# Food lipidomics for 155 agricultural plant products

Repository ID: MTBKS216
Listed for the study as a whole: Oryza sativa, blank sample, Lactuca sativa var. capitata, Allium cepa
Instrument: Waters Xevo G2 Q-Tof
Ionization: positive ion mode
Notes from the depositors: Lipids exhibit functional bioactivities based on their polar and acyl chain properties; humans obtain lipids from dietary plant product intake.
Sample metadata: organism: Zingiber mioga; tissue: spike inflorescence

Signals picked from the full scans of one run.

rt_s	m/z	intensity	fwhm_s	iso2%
3	169.128	6.3e2	2	-
5	155.974	5.9e2	2	-
5	197.005	3.7e2	3	-
6	391.287	4.2e2	2	-
8	391.279	5.0e2	2	-
8	149.934	1.0e3	2	-
9	182.984	4.9e2	3	-
9	190.956	4.6e2	2	-
10	149.025	4.0e2	4	-
10	144.978	3.8e2	3	-
10	147.932	7.2e2	2	-
10	197.001	4.5e2	5	-
11	197.005	5.1e2	3	-
11	190.959	6.3e2	7	-
12	141.960	5.8e2	1	-
12	155.976	3.4e2	3	-
12	149.934	7.7e2	4	-
12	182.988	3.5e2	6	-
13	170.129	4.6e2	5	-
13	146.984	4.0e2	1	-
13	188.959	5.1e2	3	-
14	697.282	1.6e3	4	-
14	639.191	1.6e3	5	-
14	740.293	9.2e2	5	-
14	579.157	5.6e2	4	-
14	199.170	4.2e2	2	-
15	680.282	9.3e2	4	-
15	695.272	9.1e2	2	-
15	169.052	6.3e2	6	-
15	723.295	6.2e2	2	-
15	371.144	3.6e2	1	-
15	549.206	2.1e3	3	-
15	535.226	6.7e2	3	-
15	705.299	6.4e2	1	-
15	681.274	6.2e2	1	-
15	184.079	5.6e2	4	-
15	663.295	5.0e2	2	-
15	674.340	3.6e2	2	-
15	180.087	2.5e3	4	-
15	551.223	1.9e3	5	-
15	381.078	1.3e3	5	-
15	205.111	6.3e2	2	-
15	429.110	5.2e2	3	-
15	401.133	4.6e2	3	-
15	535.248	4.6e2	2	-
15	741.292	3.4e2	4	-
16	718.353	1.0e3	2	-
16	609.174	6.7e2	3	-
16	139.916	6.5e2	3	-
16	389.153	5.7e2	3	-
16	139.042	4.3e2	2	-
16	183.189	4.0e2	3	-
16	145.050	2.5e3	5	-
16	701.356	1.9e3	7	-
16	289.074	9.8e2	5	-
16	279.183	5.9e2	4	-
16	445.124	5.8e2	1	-
16	530.294	5.2e2	2	-
16	116.068	3.5e2	2	-
16	199.062	3.4e2	2	-
16	271.059	6.1e2	5	-
16	724.294	4.1e2	4	-
16	176.012	1.6e3	2	-
16	315.197	9.9e2	4	-
16	313.093	9.4e2	5	-
16	341.064	9.2e2	4	-
16	198.097	8.7e2	4	-
16	171.150	8.2e2	5	-
16	327.024	4.2e2	2	-
16	698.297	3.9e2	2	-
17	127.039	2.4e3	4	-
17	291.087	1.2e3	5	-
17	220.028	1.0e3	5	-
17	212.119	1.0e3	5	-
17	163.060	9.5e2	4	-
17	235.156	7.7e2	3	-
17	385.130	4.7e2	4	-
17	465.141	4.7e2	4	-
17	177.054	3.8e2	3	-
17	676.343	3.8e2	2	-
17	163.079	3.5e2	3	-
17	130.158	3.4e2	2	-
17	291.048	1.4e3	4	-
17	198.100	9.1e2	3	-
17	190.101	8.2e2	4	-
17	718.365	8.1e2	6	-
17	259.022	4.4e2	3	-
17	135.120	4.0e2	3	-
17	213.115	3.8e2	3	-
17	513.158	3.6e2	3	-
18	722.292	1.1e3	2	-
18	200.070	8.2e2	2	-
18	313.088	7.3e2	6	-
18	705.309	5.7e2	4	-
18	220.124	4.9e2	2	-
18	204.058	4.6e2	2	-
18	182.191	9.8e2	4	-
18	389.159	8.6e2	3	-
18	473.163	8.1e2	2	-
18	659.347	5.9e2	2	-
18	339.082	4.5e2	3	-
18	459.145	4.1e2	3	-
18	351.131	4.1e2	2	-
18	335.227	3.8e2	3	-
18	491.096	1.2e3	2	-
18	489.074	9.6e2	3	-
18	381.091	8.9e2	4	-
18	399.070	6.3e2	1	-
18	769.218	5.5e2	1	-
18	267.157	5.5e2	4	-
18	179.073	4.5e2	4	-
18	267.130	3.5e2	3	-
19	369.060	9.9e2	3	-
19	389.179	6.6e2	3	-
19	504.200	5.8e2	1	-
19	353.082	5.3e2	2	-
19	427.153	1.7e3	4	-
19	767.210	1.5e3	2	-
19	387.147	1.5e3	2	-
19	473.170	5.7e2	4	-
19	155.976	4.9e2	2	-
19	267.151	4.8e2	2	-
19	483.137	4.3e2	3	-
19	640.205	4.3e2	2	-
19	537.238	4.0e2	1	-
19	183.102	3.8e2	4	-
19	501.148	1.6e3	1	-
19	319.225	9.6e2	6	-
19	171.145	7.1e2	3	-
19	489.150	6.9e2	1	-
19	535.265	5.0e2	3	-
19	179.069	4.9e2	3	-
19	287.124	4.9e2	2	-
19	197.002	4.3e2	2	-
19	201.157	3.4e2	1	-
19	658.339	1.9e3	6	-
19	487.208	1.4e3	4	-
19	457.222	5.4e2	3	-
19	169.049	5.3e2	2	-
19	403.171	5.2e2	7	-
19	516.318	5.0e2	2	-
19	133.052	3.9e2	6	-
20	153.128	7.0e2	5	-
20	349.199	5.3e2	3	-
20	528.274	5.2e2	3	-
20	216.067	4.8e2	4	-
20	173.119	4.6e2	2	-
20	768.228	4.1e2	2	-
20	169.125	3.3e2	6	-
20	365.096	3.3e2	3	-
20	203.129	1.1e3	3	-
20	190.960	5.9e2	2	-
20	177.059	4.8e2	2	-
20	325.197	4.6e2	5	-
20	418.202	4.3e2	2	-
20	508.245	4.1e2	2	-
20	151.111	3.7e2	4	-
20	466.261	1.9e3	5	-
20	465.226	1.4e3	6	-
20	135.117	1.3e3	6	-
20	315.192	1.2e3	2	-
20	147.934	9.5e2	2	-
20	137.134	7.4e2	2	-
20	388.181	6.6e2	5	-
20	366.232	6.0e2	4	-
20	147.043	5.2e2	8	-
20	418.182	4.2e2	2	-
20	279.189	4.2e2	6	-
20	506.258	3.9e2	3	-
20	200.075	3.9e2	3	-
20	182.196	3.8e2	2	-
20	163.075	1.1e3	5	-
20	510.230	8.9e2	2	-
20	167.111	8.4e2	1	-
20	341.138	6.8e2	5	-
20	254.130	6.7e2	2	-
20	489.244	6.6e2	4	-
20	155.108	6.4e2	5	-
20	177.095	3.9e2	2	-
20	376.245	3.7e2	5	-
20	208.133	3.6e2	3	-
20	144.982	3.3e2	2	-
21	327.159	1.1e3	4	-
21	341.176	1.0e3	5	-
21	535.258	6.4e2	3	-
21	325.146	6.1e2	6	-
21	547.199	4.9e2	8	-
21	170.131	4.2e2	4	-
21	747.270	3.9e2	2	-
21	477.209	3.9e2	3	-
21	311.163	1.2e3	7	-
21	357.169	1.1e3	6	-
21	247.058	1.1e3	5	-
21	171.149	8.7e2	6	-
21	211.133	6.4e2	4	-
21	508.256	6.3e2	3	-
21	269.173	5.0e2	4	-
21	137.059	3.4e2	5	-
21	231.171	3.3e2	3	-
22	299.198	1.8e3	3	-
22	193.087	8.6e2	6	-
22	275.199	6.2e2	2	-
22	217.119	5.6e2	5	-
22	402.203	5.3e2	4	-
22	137.062	4.9e2	4	-
22	187.148	3.9e2	4	-
23	163.078	8.1e2	5	-
23	147.929	7.0e2	3	-
23	206.157	5.8e2	5	-
23	337.233	5.4e2	4	-
23	453.181	4.4e2	5	-
23	181.125	3.6e2	3	-
23	217.051	2.0e3	6	-
23	178.123	2.0e3	6	-
23	287.199	1.9e3	6	-
23	401.192	1.4e3	7	-
23	161.061	1.0e3	8	-
23	301.212	8.6e2	4	-
23	205.122	6.0e2	3	-
23	463.244	4.6e2	5	-
23	206.163	3.9e2	5	-
23	251.166	3.5e2	4	-
24	309.203	1.0e3	4	-
25	530.319	2.4e3	7	-
25	195.137	9.2e2	6	-
25	727.233	6.1e2	10	-
25	295.230	5.5e2	4	-
25	147.047	4.0e2	9	-
25	366.263	1.2e3	4	-
25	450.241	9.2e2	4	-
25	170.127	6.2e2	7	-
25	334.214	5.6e2	3	-
25	197.004	5.1e2	2	-
25	492.255	4.9e2	3	-
25	217.154	4.8e2	6	-
25	213.155	4.5e2	2	-
25	111.091	3.3e2	3	-
25	367.254	5.0e2	4	-
25	182.984	4.5e2	7	-
25	489.261	3.7e2	4	-
25	287.097	3.4e2	3	-
26	462.247	1.6e3	6	-
26	177.057	6.9e2	2	-
26	190.957	6.4e2	9	-
26	288.203	6.1e2	4	-
26	391.280	4.2e2	3	-
26	305.212	4.0e2	3	-
26	519.280	3.8e2	3	-
26	235.167	8.1e2	6	-
26	373.189	6.9e2	2	-
26	219.174	5.4e2	5	-
26	171.155	4.6e2	2	-
26	175.149	4.6e2	5	-
26	422.288	3.8e2	7	-
26	318.213	8.2e2	8	-
26	380.272	6.8e2	4	-
26	188.957	6.7e2	6	-
26	232.130	3.5e2	3	-
26	178.120	1.3e3	4	-
26	147.932	9.0e2	5	-
26	469.164	6.6e2	2	-
26	494.235	5.9e2	2	-
26	275.204	4.1e2	3	-
26	251.163	4.0e2	2	-
26	367.249	3.5e2	3	-
27	299.198	1.5e3	3	-
27	293.210	1.1e3	2	-
27	288.197	5.1e2	6	-
27	532.317	5.0e2	2	-
27	213.148	4.7e2	3	-
27	490.307	3.8e2	2	-
27	221.157	3.5e2	1	-
27	171.146	6.0e2	3	-
27	366.265	1.1e3	3	-
27	219.170	5.6e2	7	-
27	1118.407	4.8e2	3	-
27	492.262	3.7e2	2	-
27	283.151	1.1e3	2	-
27	380.281	6.1e2	4	-
27	283.164	4.6e2	2	-
27	450.238	4.5e2	3	-
27	489.272	4.2e2	2	-
28	315.194	6.8e2	2	-
28	531.317	4.0e2	3	-
28	309.207	1.2e3	5	-
28	311.164	6.7e2	2	-
28	155.975	4.8e2	7	-
28	334.209	6.5e2	5	-
28	219.175	5.2e2	2	-
28	438.282	4.7e2	3	-
28	144.980	3.9e2	5	-
29	299.204	8.2e2	2	-
29	170.126	6.2e2	3	-
29	177.050	5.4e2	3	-
29	404.270	3.5e2	1	-
29	389.282	3.3e2	3	-
29	353.243	7.0e2	2	-
29	315.191	4.0e2	4	-
29	391.272	3.9e2	3	-
29	251.176	7.0e2	1	-
29	267.182	6.1e2	2	-
29	268.194	5.3e2	1	-
29	486.296	4.1e2	4	-
29	203.179	4.0e2	2	-
29	207.180	3.9e2	1	-
29	144.984	3.5e2	8	-
29	479.256	8.2e2	2	-
29	147.042	4.7e2	2	-
29	147.921	4.5e2	2	-
29	163.073	3.9e2	2	-
29	563.196	3.5e2	2	-
30	530.293	7.9e2	2	-
30	213.103	6.8e2	6	-
30	433.264	6.5e2	2	-
30	294.209	5.2e2	1	-
30	149.024	4.7e2	11	-
30	177.055	4.5e2	3	-
30	416.304	4.4e2	3	-
30	505.310	3.7e2	3	-
30	195.138	1.2e3	4	-
30	149.933	9.2e2	10	-
30	371.114	5.5e2	5	-
30	283.155	1.5e3	6	-
30	312.225	7.7e2	4	-
30	427.329	5.2e2	2	-
30	213.146	4.9e2	3	-
30	295.228	4.4e2	3	-
30	421.261	3.9e2	2	-
30	390.265	6.8e2	3	-
30	188.959	4.9e2	2	-
30	407.263	4.8e2	12	-
30	203.036	4.7e2	2	-
30	351.221	4.0e2	2	-
30	419.241	3.9e2	3	-
31	207.174	6.6e2	1	-
31	199.182	5.4e2	2	-
31	377.236	4.9e2	1	-
31	445.249	3.6e2	1	-
31	171.150	7.3e2	16	-
31	147.119	6.6e2	2	-
31	432.300	5.6e2	4	-
31	233.186	3.9e2	4	-
31	199.130	3.8e2	2	-
31	489.338	7.7e2	3	-
31	267.189	6.9e2	3	-
31	309.207	5.2e2	2	-
31	604.401	4.9e2	3	-
31	505.302	4.8e2	1	-
31	182.987	4.1e2	6	-
31	217.156	3.9e2	1	-
31	532.341	3.5e2	1	-
31	407.253	1.1e3	9	-
31	416.310	8.5e2	7	-
31	198.095	6.5e2	9	-
31	201.165	6.2e2	2	-
31	197.002	6.1e2	5	-
31	235.170	5.6e2	4	-
31	137.060	4.4e2	1	-
32	271.097	1.2e3	11	-
32	203.033	1.1e3	7	-
32	390.258	7.3e2	6	-
32	190.956	5.6e2	7	-
32	344.246	4.2e2	4	-
32	376.252	3.5e2	6	-
32	391.257	3.5e2	3	-
32	155.974	5.6e2	7	-
32	181.120	3.7e2	2	-
33	372.216	1.9e3	10	-
33	312.228	1.0e3	4	-
33	476.325	8.6e2	3	-
33	316.227	3.6e2	6	-
33	481.279	2.3e3	8	-
33	498.299	6.0e2	5	-
33	473.319	5.6e2	7	-
33	418.299	3.3e2	9	-
34	361.275	1.8e3	10	-
34	427.245	9.9e2	10	-
34	189.163	8.7e2	11	-
34	557.339	8.3e2	9	-
34	1019.569	8.3e2	8	-
34	203.176	6.1e2	6	-
34	518.331	5.3e2	5	-
34	180.090	3.7e2	9	-
35	420.273	2.1e3	11	-
35	530.332	2.0e3	10	-
35	249.205	1.3e3	6	-
35	537.250	1.3e3	11	-
35	300.235	1.0e3	7	-
35	467.286	7.4e2	4	-
35	505.307	6.5e2	5	-
35	353.250	6.4e2	7	-
35	194.129	5.2e2	5	-
35	188.958	5.1e2	6	-
35	429.223	4.9e2	6	-
35	309.213	4.9e2	3	-
35	636.409	4.7e2	5	-
35	417.270	4.4e2	6	-
36	489.343	1.6e3	7	-
36	466.291	1.2e3	6	-
36	362.273	1.1e3	6	-
